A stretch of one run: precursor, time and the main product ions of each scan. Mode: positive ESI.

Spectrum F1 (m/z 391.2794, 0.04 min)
| Mass | Relative intensity |
| ----- | ----- |
| 279.076 | 100 |
| 148.952 | 75 |
| 113.062 | 26 |
| 261.069 | 20 |
| 166.970 | 17 |
| 71.058 | 8 |
| 372.994 | 2 |
| 350.875 | 2 |
| 363.895 | 2 |
| 346.037 | 2 |
| 347.952 | 1 |
| 349.944 | 1 |
| 374.134 | 1 |

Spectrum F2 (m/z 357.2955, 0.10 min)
| Mass | Relative intensity |
| ----- | ----- |
| 316.854 | 100 |
| 227.922 | 48 |
| 278.810 | 47 |
| 288.805 | 30 |
| 267.964 | 29 |
| 326.849 | 27 |
| 115.038 | 18 |
| 333.889 | 17 |
| 279.952 | 16 |
| 276.812 | 16 |
| 237.918 | 15 |
| 286.807 | 10 |
| 265.938 | 8 |
| 287.003 | 7 |

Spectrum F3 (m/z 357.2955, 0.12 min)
| Mass | Relative intensity |
| ----- | ----- |
| 245.171 | 100 |
| 114.988 | 37 |
| 227.124 | 17 |
| 132.982 | 16 |
| 339.101 | 11 |
| 312.202 | 7 |
| 340.229 | 6 |
| 315.905 | 4 |
| 312.980 | 3 |
| 330.094 | 2 |
| 226.177 | 2 |
| 299.113 | 2 |
| 269.081 | 2 |
| 87.118 | 1 |

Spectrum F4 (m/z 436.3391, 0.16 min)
| Mass | Relative intensity |
| ----- | ----- |
| 98.983 | 100 |
| 409.782 | 45 |
| 210.947 | 31 |
| 212.944 | 19 |
| 419.776 | 12 |
| 324.910 | 6 |
| 208.951 | 5 |
| 105.069 | 4 |
| 211.952 | 4 |
| 149.022 | 4 |
| 318.851 | 4 |
| 138.991 | 4 |
| 320.849 | 4 |
| 322.911 | 4 |

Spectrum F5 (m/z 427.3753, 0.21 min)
| Mass | Relative intensity |
| ----- | ----- |
| 111.043 | 100 |
| 129.053 | 82 |
| 101.058 | 46 |
| 269.207 | 16 |
| 102.090 | 8 |
| 147.063 | 7 |
| 164.919 | 5 |
| 128.951 | 5 |
| 136.060 | 4 |
| 286.833 | 3 |
| 111.089 | 3 |
| 114.922 | 3 |
| 298.046 | 2 |
| 159.943 | 2 |

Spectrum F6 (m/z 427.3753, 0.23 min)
| Mass | Relative intensity |
| ----- | ----- |
| 269.148 | 100 |
| 287.151 | 26 |
| 128.974 | 13 |
| 111.028 | 4 |
| 141.027 | 3 |
| 410.216 | 3 |
| 409.079 | 3 |
| 381.897 | 3 |
| 251.201 | 2 |
| 382.970 | 1 |
| 185.119 | 1 |
| 298.147 | 1 |

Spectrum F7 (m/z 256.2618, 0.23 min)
| Mass | Relative intensity |
| ----- | ----- |
| 256.260 | 100 |
| 229.920 | 48 |
| 239.916 | 14 |
| 211.910 | 5 |
| 228.926 | 2 |
| 227.922 | 2 |
| 138.991 | 2 |
| 140.989 | 1 |
| 102.090 | 1 |
| 246.954 | 1 |
| 171.868 | 1 |
| 244.939 | 1 |
| 252.936 | 1 |
| 238.921 | 1 |

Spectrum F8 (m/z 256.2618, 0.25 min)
| Mass | Relative intensity |
| ----- | ----- |
| 238.180 | 100 |
| 239.241 | 58 |
| 220.238 | 30 |
| 215.960 | 19 |
| 214.909 | 15 |
| 212.108 | 15 |
| 185.180 | 11 |
| 136.070 | 10 |
| 195.141 | 9 |
| 210.150 | 8 |
| 221.139 | 8 |
| 158.148 | 7 |
| 127.170 | 7 |
| 200.089 | 7 |

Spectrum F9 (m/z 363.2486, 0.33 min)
| Mass | Relative intensity |
| ----- | ----- |
| 247.071 | 100 |
| 99.116 | 23 |
| 148.983 | 19 |
| 265.226 | 14 |
| 345.168 | 14 |
| 321.829 | 9 |
| 261.132 | 4 |
| 322.841 | 4 |
| 317.180 | 4 |
| 326.998 | 3 |
| 346.098 | 3 |
| 283.755 | 2 |
| 205.071 | 2 |
| 299.173 | 2 |

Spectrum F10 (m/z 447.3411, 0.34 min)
| Mass | Relative intensity |
| ----- | ----- |
| 407.784 | 100 |
| 358.894 | 49 |
| 417.781 | 31 |
| 149.021 | 22 |
| 356.896 | 17 |
| 179.033 | 13 |
| 318.853 | 12 |
| 181.029 | 7 |
| 297.021 | 6 |
| 273.220 | 6 |
| 426.976 | 6 |
| 197.030 | 5 |
| 369.949 | 5 |
| 216.263 | 5 |

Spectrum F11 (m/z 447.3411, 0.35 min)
| Mass | Relative intensity |
| ----- | ----- |
| 289.178 | 100 |
| 141.041 | 75 |
| 307.197 | 71 |
| 431.042 | 59 |
| 429.989 | 31 |
| 428.943 | 28 |
| 167.024 | 16 |
| 85.073 | 14 |
| 383.849 | 14 |
| 288.262 | 11 |
| 406.819 | 9 |
| 149.053 | 6 |
| 83.032 | 6 |
| 275.232 | 6 |

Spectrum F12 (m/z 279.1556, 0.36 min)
| Mass | Relative intensity |
| ----- | ----- |
| 149.021 | 100 |
| 98.974 | 35 |
| 201.044 | 27 |
| 261.217 | 23 |
| 255.910 | 20 |
| 121.100 | 18 |
| 109.100 | 18 |
| 95.084 | 17 |
| 219.054 | 17 |
| 179.034 | 13 |
| 147.115 | 12 |
| 227.271 | 11 |
| 182.179 | 10 |
| 264.251 | 10 |

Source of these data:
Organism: Homo sapiens
Mass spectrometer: LTQ Orbitrap Velos
Preparation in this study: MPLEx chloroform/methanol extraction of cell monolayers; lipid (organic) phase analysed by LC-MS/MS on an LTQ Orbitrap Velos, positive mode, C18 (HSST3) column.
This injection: material: cultured lung cells, lipid extract; method: lipidomics LC-MS/MS, positive mode, C18 column, LTQ Orbitrap Velos; strain: Calu-3; treatment: mock infection; time: 7 h; extract: MPLEx chloroform/methanol, organic phase (lipids)
Dataset: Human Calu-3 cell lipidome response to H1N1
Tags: omics, lipidomics, H7N9
Accession: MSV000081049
